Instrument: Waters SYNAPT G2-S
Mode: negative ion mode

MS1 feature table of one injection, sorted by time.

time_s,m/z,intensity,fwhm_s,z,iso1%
106,341.090,2.1e3,7,-,-
106,241.046,1.8e3,5,-,-
106,261.054,1.8e3,4,-,-
106,183.077,1.7e3,3,-,-
106,373.114,1.7e3,14,-,-
106,341.145,1.3e3,6,-,-
106,349.114,1.1e3,11,-,-
107,162.022,4.1e3,9,-,-
107,139.039,4.0e3,4,-,-
107,345.083,2.3e3,6,-,-
107,323.133,1.8e3,6,-,-
107,232.028,1.8e3,6,-,-
107,292.103,1.3e3,4,-,-
107,283.130,1.2e3,8,-,-
107,429.104,1.1e3,6,-,-
107,466.097,9.4e2,7,-,-
107,631.147,9.2e2,12,-,-
107,437.040,8.2e2,8,-,-
107,258.008,6.3e2,12,-,-
107,236.091,4.8e2,8,-,-
108,329.087,3.5e3,5,-,-
108,290.034,2.8e3,4,-,-
108,359.062,2.7e3,7,-,-
108,343.103,2.4e3,6,-,-
108,175.061,2.3e3,5,-,-
108,178.984,2.3e3,7,-,-
108,253.119,2.2e3,4,-,-
108,266.070,2.1e3,5,-,-
108,403.125,2.0e3,10,-,-
108,143.034,1.9e3,4,-,-
108,244.028,1.5e3,7,-,-
108,310.096,1.4e3,3,-,-
108,332.146,1.1e3,8,-,-
108,311.124,1.1e3,5,-,-
108,443.119,1.0e3,11,-,-
108,463.110,9.9e2,8,-,-
108,260.024,9.7e2,14,-,-
108,164.036,8.8e2,7,-,-
108,147.012,8.7e2,7,-,-
108,435.023,8.0e2,6,-,-
108,314.135,7.4e2,12,-,-
108,272.077,6.3e2,7,-,-
108,157.050,4.7e2,16,-,-
108,229.071,3.8e2,17,-,-
109,165.055,3.3e3,6,-,-
109,124.040,3.1e3,7,-,-
109,509.061,3.1e3,6,-,-
109,359.097,2.9e3,6,-,-
109,715.175,2.7e3,7,-,-
109,409.080,2.6e3,5,-,-
109,388.124,2.0e3,3,-,-
109,301.139,2.0e3,8,-,-
109,236.058,2.0e3,5,-,-
109,193.051,1.5e3,5,-,-
109,196.061,1.4e3,5,-,-
109,487.157,1.4e3,5,-,-
109,227.056,1.3e3,8,-,-
109,419.028,9.9e2,11,-,-
109,342.130,9.1e2,5,-,-
109,391.124,7.1e2,10,-,-
110,197.045,4.0e3,5,-,-
110,131.035,4.0e3,6,-,-
110,285.061,3.8e3,6,-,-
110,275.113,3.5e3,8,-,-
110,313.056,3.4e3,7,-,-
110,373.078,3.4e3,4,-,-
110,327.072,3.0e3,6,-,-
110,389.072,2.6e3,8,-,-
110,232.119,2.5e3,5,-,-
110,322.096,2.2e3,4,-,-
110,193.035,2.1e3,15,-,-
110,186.077,1.8e3,6,-,-
110,248.024,1.8e3,4,-,-
110,244.082,1.7e3,8,-,-
110,226.072,1.6e3,7,-,-
110,333.028,1.5e3,5,-,-
110,124.007,1.4e3,18,-,-
110,230.103,7.4e2,9,-,-
110,273.098,5.6e2,12,-,-
110,170.082,4.9e2,5,-,-
112,277.119,4.1e3,5,-,-
112,300.072,3.6e3,6,-,-
112,262.986,2.9e3,5,-,-
112,495.152,2.8e3,5,-,-
112,366.083,2.2e3,5,-,-
112,109.029,2.1e3,5,-,-
112,417.103,2.0e3,5,-,-
112,264.091,1.7e3,12,-,-
112,429.141,1.6e3,6,-,-
112,387.000,1.5e3,6,-,-
112,240.051,1.4e3,5,-,-
112,150.056,1.1e3,12,-,-
112,291.109,9.7e2,11,-,-
112,364.106,9.3e2,10,-,-
112,351.131,8.8e2,15,-,-
112,551.152,8.3e2,5,-,-
112,393.139,6.2e2,7,-,-
113,282.989,2.4e3,7,-,-
113,291.017,2.4e3,8,-,-
113,272.023,9.6e2,9,-,-
